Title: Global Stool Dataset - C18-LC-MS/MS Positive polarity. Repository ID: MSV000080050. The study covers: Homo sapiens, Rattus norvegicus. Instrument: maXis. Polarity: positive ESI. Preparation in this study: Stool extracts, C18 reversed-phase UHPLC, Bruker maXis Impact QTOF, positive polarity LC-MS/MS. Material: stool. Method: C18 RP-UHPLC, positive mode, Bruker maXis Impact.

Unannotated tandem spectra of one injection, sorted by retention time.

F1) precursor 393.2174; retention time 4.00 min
strong (>30%): 120.083 133.067 166.089 175.088 191.036 235.113
medium (5-30%): 98.028 130.066 134.068 136.076 141.104 155.071 155.119 159.091 165.054 176.092 180.105 183.114 200.142 201.123 208.137 376.256

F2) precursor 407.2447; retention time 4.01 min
strong (>30%): 128.109 136.078 230.142
medium (5-30%): 120.082 129.111 132.104 133.067 164.108 177.057 196.133 197.132 205.054 212.130 215.142 231.144 245.186 250.158 263.075 287.201 323.202 324.201 389.230

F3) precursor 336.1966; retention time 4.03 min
strong (>30%): 120.082 143.120 166.087
medium (5-30%): 91.057 105.073 110.075 121.086 124.075 149.064 157.079 173.066 180.104 186.113 187.149 196.097 210.118 214.108 223.126 224.162 251.082 290.141 319.184

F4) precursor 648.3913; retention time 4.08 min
strong (>30%): 99.046 111.048 120.081 129.052 133.088 136.077 146.069 154.100 155.071 159.091 229.158 233.172 277.114 329.159 330.187 333.103 346.201 367.085 372.191 587.329 631.363 646.308

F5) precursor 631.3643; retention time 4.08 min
strong (>30%): 629.327
medium (5-30%): 125.064 139.044 155.074 159.094 170.063 213.161 215.145 227.172 229.153 257.113 259.147 269.190 275.098 284.089 295.115 330.108 332.154 372.184 415.205 432.180 458.257

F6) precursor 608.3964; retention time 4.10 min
strong (>30%): 133.088 177.115 292.101 592.391
medium (5-30%): 120.081 136.076 178.120 180.106 187.146 215.141 217.088 229.126 231.118 233.157 245.119 265.173 303.058 344.088 371.231 591.377 593.395 606.285

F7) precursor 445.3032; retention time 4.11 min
strong (>30%): 116.071 145.105 166.095 173.098 185.171 187.144 188.077 190.097 213.126 215.144 216.146 222.140 229.156 230.164 249.151 266.154 283.176 301.187 329.219 331.231 371.227 427.289

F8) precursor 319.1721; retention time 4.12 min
strong (>30%): 231.117 246.141 247.147 257.170 301.161
medium (5-30%): 136.078 138.093 162.094 164.073 202.126 213.107 227.121 228.133 241.138 242.145 245.132 255.154 256.139 258.172 283.150 302.160 319.171

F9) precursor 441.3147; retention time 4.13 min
strong (>30%): 229.158
medium (5-30%): 120.083 183.151 185.168 213.164 230.161
weak (<5%): 136.080 166.092 187.148 211.150 439.163 439.200

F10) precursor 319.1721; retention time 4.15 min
strong (>30%): 231.117 246.141 247.148 257.169 301.160
medium (5-30%): 136.078 138.094 164.074 202.124 203.121 213.106 214.127 227.121 228.132 241.138 242.143 255.156 256.139 258.170 283.148 286.137 319.172

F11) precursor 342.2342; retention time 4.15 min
strong (>30%): 105.072 147.120
medium (5-30%): 91.057 110.072 119.053 119.088 121.104 134.099 145.105 148.123 162.058 163.083 164.110 165.099 165.128 166.130 175.114 178.038 180.104 193.125 202.086 207.113

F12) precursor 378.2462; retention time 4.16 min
strong (>30%): 120.083
medium (5-30%): 103.056 110.075 121.088 124.078 165.057 167.094 176.109 180.104 185.168 188.075 189.077 204.110 205.101 219.153 220.093 221.130 229.157 263.142 264.151 279.181 316.180

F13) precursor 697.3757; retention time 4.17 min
strong (>30%): 697.377
weak (<5%): 177.112 180.100 192.105 201.125 229.161 279.107 302.149 302.200 329.158 330.146 389.209 457.254 695.306

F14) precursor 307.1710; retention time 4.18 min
strong (>30%): 136.078 138.093 164.074
medium (5-30%): 96.046 122.062 124.079 126.095 137.080 139.097 152.074 165.076 176.112 180.103 182.086 233.073
weak (<5%): 103.059 108.081 123.049 123.071 134.100 166.088 263.175

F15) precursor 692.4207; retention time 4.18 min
strong (>30%): 133.088 155.074 177.114 675.396
medium (5-30%): 99.046 111.047 125.060 130.067 131.075 137.065 173.083 175.099 199.099 217.111 261.133 287.152 305.168 329.156 331.182 481.271 676.389 692.413

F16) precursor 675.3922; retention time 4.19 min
strong (>30%): 99.046 111.046 120.083 133.088 155.073 177.112 287.147
medium (5-30%): 89.061 124.076 175.098 180.100 181.105 201.127 217.108 243.130 261.134 262.128 277.122 358.152 673.261 673.348 673.393

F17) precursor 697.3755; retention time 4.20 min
strong (>30%): 697.376
medium (5-30%): 360.200 457.257 458.261
weak (<5%): 110.074 126.093 164.073 179.090 182.084 183.150 195.115 201.123 211.149 245.117 245.193 263.146 289.167 354.151 442.229 479.253 694.325 695.218

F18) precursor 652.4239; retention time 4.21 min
strong (>30%): 133.088 177.115
medium (5-30%): 120.082 131.074 134.090 164.075 175.098 180.105 182.083 215.141 221.141 265.170 279.178 289.153 347.174 363.159 423.278 424.276 635.396 636.405 650.271 652.423

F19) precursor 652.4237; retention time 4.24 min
strong (>30%): 107.053 124.075 133.090 164.076 177.115 180.106 181.106 182.084 196.094 207.109 224.098 244.138 273.084 287.140 298.082 312.134 349.126 358.183 375.161 408.232 468.222 635.391

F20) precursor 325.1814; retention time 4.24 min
strong (>30%): 136.079 164.073
medium (5-30%): 137.082 165.077 178.090 180.110 182.084 279.080
weak (<5%): 110.072 116.069 120.084 121.071 121.089 126.097 131.051 134.101 146.064 166.093 179.128 202.113 242.081 243.157

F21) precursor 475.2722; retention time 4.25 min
strong (>30%): 475.272
medium (5-30%): 120.083 215.143 229.159 340.235 368.265 395.277 397.289 414.253 415.256 430.258 457.259
weak (<5%): 145.105 189.133 267.121 281.135 369.269 380.266 412.237 442.291 458.249 460.319

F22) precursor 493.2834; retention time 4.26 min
strong (>30%): 475.272 476.275
medium (5-30%): 368.264 395.277 397.291 414.252 415.254 457.260 477.272 493.281
weak (<5%): 130.089 159.095 281.137 348.206 369.271 396.282 458.253

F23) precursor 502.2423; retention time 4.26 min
strong (>30%): 229.159 309.148
medium (5-30%): 136.080 139.090 155.083 159.062 159.092 167.085 178.052 180.106 188.073 201.099 229.068 230.162 256.082 257.064 263.144 267.138 326.120 345.151 439.212 485.214

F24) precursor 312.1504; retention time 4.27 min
strong (>30%): 124.078 138.092 166.089
medium (5-30%): 117.072 120.083 122.061 123.084 128.042 136.073 145.102 159.087 167.087 168.102 187.145 207.088 211.082 213.130 222.111 227.058 258.087 276.124 312.150

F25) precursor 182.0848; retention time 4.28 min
strong (>30%): 136.078
medium (5-30%): 91.058 93.058 97.973 98.987 102.092 107.078 108.086 113.967 115.069 122.063 124.010 128.045 133.077 137.080 143.094 145.103 146.031 147.071 153.048 156.137 165.029

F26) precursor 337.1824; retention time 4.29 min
strong (>30%): 136.078 164.074
medium (5-30%): 124.079 137.082 165.076 182.086
weak (<5%): 120.083

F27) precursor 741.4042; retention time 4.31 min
strong (>30%): 741.406
weak (<5%): 101.073 123.043 130.087 133.088 136.074 143.121 152.071 180.105 187.111 194.117 215.147 229.159 263.140 273.088 286.179 326.144 340.147 361.124 398.163 415.184 597.713

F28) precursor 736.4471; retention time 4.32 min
strong (>30%): 99.047 120.082 133.088 141.059 150.097 155.074 156.103 177.114 180.104 185.096 229.160 258.109 263.147 305.115 322.188 393.192 395.201 426.212 454.116 472.181 543.194 719.419

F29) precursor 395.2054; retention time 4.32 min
strong (>30%): 271.126 272.131
medium (5-30%): 120.084 124.077 212.109 213.110 226.127 273.132
weak (<5%): 108.079 133.103 136.078 164.076 166.089 183.120 198.096 199.106 201.129 205.137 229.158 231.151 257.114 393.170

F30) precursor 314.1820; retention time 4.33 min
strong (>30%): 107.052 133.068
medium (5-30%): 105.072 108.054 121.068 134.071 150.094 211.080 253.089 267.106 277.092

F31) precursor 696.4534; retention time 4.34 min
strong (>30%): 133.088 229.158 373.149 679.434
medium (5-30%): 134.092 147.048 164.074 165.052 175.100 177.116 178.118 180.103 181.103 219.035 219.127 230.122 292.161 301.152 348.195 354.175 374.141 421.210

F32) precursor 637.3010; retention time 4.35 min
strong (>30%): 166.088 311.146 313.124 313.158 337.125 338.131 339.140 340.145 452.229 478.207 479.214 619.290 620.296
medium (5-30%): 140.074 287.143 289.163 297.127 307.172 357.153 359.168 453.231 480.219

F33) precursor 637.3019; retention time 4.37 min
strong (>30%): 140.073 148.078 164.073 166.086 180.105 182.087 245.071 287.145 288.148 311.146 313.123 313.157 337.126 338.131 339.141 452.093 452.227 478.208 479.212 593.311 619.286 620.284

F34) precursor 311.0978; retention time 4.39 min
strong (>30%): 247.080
medium (5-30%): 107.051 145.068 191.089 211.078 219.084 221.100 237.097 248.083 249.093 265.090 275.073 311.097
weak (<5%): 121.030 133.066 201.075 209.100 210.071 220.087 231.085 267.103 293.084

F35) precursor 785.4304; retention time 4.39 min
strong (>30%): 785.430
weak (<5%): 107.053 133.088 155.073 159.102 164.076 180.108 199.150 208.104 211.146 230.155 231.122 301.156 305.192 308.128 355.173 389.178 401.131 418.243 572.305 765.431 783.245

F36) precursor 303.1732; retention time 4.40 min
strong (>30%): 120.081 133.066 138.095 147.083 173.100 180.105 243.119 243.156 244.124
medium (5-30%): 105.071 121.088 124.078 136.079 145.070 181.106 192.108 215.116 227.122 235.999 240.118 274.125 285.124

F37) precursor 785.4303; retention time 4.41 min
strong (>30%): 785.432
weak (<5%): 127.046 133.090 155.080 173.091 180.104 182.130 195.119 199.178 213.127 215.143 245.125 247.091 261.141 303.170 305.203 342.133 345.193 537.223 618.333 676.281 783.285

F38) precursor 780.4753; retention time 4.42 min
strong (>30%): 133.087 155.074 177.113
medium (5-30%): 109.027 137.069 173.085 175.097 180.104 217.059 217.119 229.158 243.127 244.132 245.186 259.085 263.124 273.142 349.191 406.151 539.214 591.262 778.324

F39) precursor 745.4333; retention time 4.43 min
strong (>30%): 745.435
weak (<5%): 133.088 155.074 157.094 159.096 177.113 180.104 187.108 197.130 211.137 214.124 259.103 296.153 301.156 303.180 330.206 417.179 574.276 741.418 742.410 743.340 743.395

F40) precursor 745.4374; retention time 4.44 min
strong (>30%): 745.438
medium (5-30%): 461.311
weak (<5%): 116.070 120.081 139.040 155.076 191.097 211.119 213.167 227.103 261.167 287.148 301.148 317.155 383.116 417.213 459.176 638.279 742.375 742.409 743.323 743.389

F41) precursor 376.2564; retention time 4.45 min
strong (>30%): 376.255
medium (5-30%): 120.084 122.061 124.078 129.104 138.095 140.074 147.078 162.058 164.076 166.089 169.098 170.065 180.103 199.110 216.113 219.065 229.158 268.123 348.270 358.252 374.158

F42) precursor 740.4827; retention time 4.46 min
strong (>30%): 133.089 166.089 177.115 180.105 187.109 199.145 235.107 235.158 240.116 263.109 279.123 296.139 302.098 303.175 361.100 361.183 371.206 385.182 409.110 425.174 461.313 524.242

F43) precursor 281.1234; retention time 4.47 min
strong (>30%): 120.084
medium (5-30%): 103.056 107.052 121.087 133.067 145.066 161.063 221.098 281.124
weak (<5%): 108.058 146.066 159.086 187.080 239.110 240.117 263.108

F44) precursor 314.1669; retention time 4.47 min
strong (>30%): 107.052 126.094 133.067 145.068 161.062 187.078 239.111 263.110
medium (5-30%): 105.073 159.084 170.075 179.074 194.124 196.134 205.089 211.083 221.099 235.114 236.133 245.098 250.149 281.119

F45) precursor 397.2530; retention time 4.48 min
strong (>30%): 141.106 209.167 254.191 271.126
medium (5-30%): 113.109 116.074 126.094 166.089 169.100 171.117 197.167 212.109 215.182 226.128 237.164 255.195 259.174 272.131 282.189 287.172 333.176 395.211

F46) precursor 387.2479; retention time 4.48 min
strong (>30%): 130.068 159.090 163.044 180.106
medium (5-30%): 110.071 116.073 127.038 132.083 133.069 136.084 144.088 166.090 205.059 227.114 231.173 242.158 247.113 258.164 263.122 285.147 326.144 385.215

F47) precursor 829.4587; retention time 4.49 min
strong (>30%): 829.461
weak (<5%): 99.045 113.064 133.090 141.064 151.094 155.074 173.085 180.104 213.123 231.104 245.082 258.089 287.148 303.178 305.163 358.158 381.108 475.272 499.136 538.281 827.251

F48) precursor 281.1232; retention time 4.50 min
strong (>30%): 120.084
medium (5-30%): 103.057 104.059 107.051 121.085 122.091 123.047 133.066 134.023 134.100 135.087 136.080 145.063 159.087 161.064 163.052 187.108 221.093 233.082 237.177 240.112 263.108

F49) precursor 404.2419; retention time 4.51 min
strong (>30%): 107.053 116.075 122.066 133.085 148.079 161.061 166.089 180.107 187.040 189.047 206.120 209.084 214.092 228.103 233.126 261.138 261.149 277.099 279.134 284.134 335.211 381.197

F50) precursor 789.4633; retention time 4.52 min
strong (>30%): 789.464
weak (<5%): 133.088 155.072 177.118 180.105 182.085 191.090 211.145 263.144 277.119 299.120 305.198 325.172 347.159 359.163 361.164 452.201 785.437 786.434 787.411 787.426 787.444

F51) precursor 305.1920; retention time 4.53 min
strong (>30%): 180.105
medium (5-30%): 108.084 120.083 121.091 124.079 138.094 162.095 166.089 181.109 245.170
weak (<5%): 134.100 136.075 168.105 240.149 303.118

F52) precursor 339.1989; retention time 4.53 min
strong (>30%): 136.079 164.074
medium (5-30%): 124.079 165.076 182.085
weak (<5%): 137.082

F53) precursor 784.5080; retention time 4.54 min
strong (>30%): 131.072 133.089 152.074 177.115 180.109 229.169 265.166 305.192 372.182
medium (5-30%): 120.087 134.089 155.073 184.110 201.087 215.141 261.167 315.136 391.162 405.152 494.181 764.229 782.327

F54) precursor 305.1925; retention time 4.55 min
strong (>30%): 180.105
medium (5-30%): 95.089 108.083 120.083 121.091 122.098 124.078 138.094 162.095 166.090 181.108 245.169
weak (<5%): 107.076 148.078 167.095 168.105 217.175 246.174

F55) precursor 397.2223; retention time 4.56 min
strong (>30%): 272.134 273.133
medium (5-30%): 116.072 120.083 126.094 136.079 137.063 141.107 143.122 150.095 175.086 181.111 183.152 187.113 196.112 209.170 211.149 212.110 254.193 271.124 339.135 340.188

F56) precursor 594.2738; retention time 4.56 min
strong (>30%): 180.106 292.102
medium (5-30%): 159.094 173.129 181.113 258.109 274.092 287.146 290.144 293.101 294.107 301.164 303.180 311.146 312.156 343.173 344.181 345.181 390.186 452.225 453.224 592.257

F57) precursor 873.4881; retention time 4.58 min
strong (>30%): 873.488
weak (<5%): 99.046 133.090 155.075 166.090 177.114 180.106 182.087 210.111 225.129 245.127 259.099 276.115 301.154 303.130 303.181 386.178 406.184 408.101 488.143 607.292 870.321

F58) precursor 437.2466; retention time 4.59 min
strong (>30%): 99.045 141.067 144.081 155.077 162.092 166.090 180.105 181.106 204.105 208.103 218.085 287.161 303.147 316.142 347.178 349.189 393.217 435.233 437.241
medium (5-30%): 167.093 391.199 392.211

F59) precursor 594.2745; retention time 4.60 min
strong (>30%): 292.103
medium (5-30%): 180.105 274.091 293.104
weak (<5%): 200.055 214.068 290.139 294.099 303.175

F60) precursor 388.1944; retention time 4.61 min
strong (>30%): 133.069 191.073 222.117 388.197
medium (5-30%): 105.076 107.052 123.048 149.065 167.087 180.106 207.072 215.079 266.090 284.110 287.142 342.138 344.225 345.232 353.155 371.173 386.187 386.233

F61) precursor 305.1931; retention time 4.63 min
strong (>30%): 180.106
medium (5-30%): 108.083 120.083 121.091 124.078 138.094 162.095 166.090 181.109 245.169
weak (<5%): 95.088 122.098 167.096 168.105 217.173 245.134

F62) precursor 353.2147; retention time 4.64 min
strong (>30%): 196.101
medium (5-30%): 107.051 131.089 133.106 136.079 137.028 137.087 163.041 164.075 197.105 241.201 297.193
weak (<5%): 128.074 129.071 142.131 169.105 198.102 199.153 217.135 255.180 291.123 305.153

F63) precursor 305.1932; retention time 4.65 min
strong (>30%): 180.106
medium (5-30%): 108.084 120.084 121.091 124.079 138.095 162.095 166.090 167.097 181.109 245.169
weak (<5%): 95.088 168.105 217.176
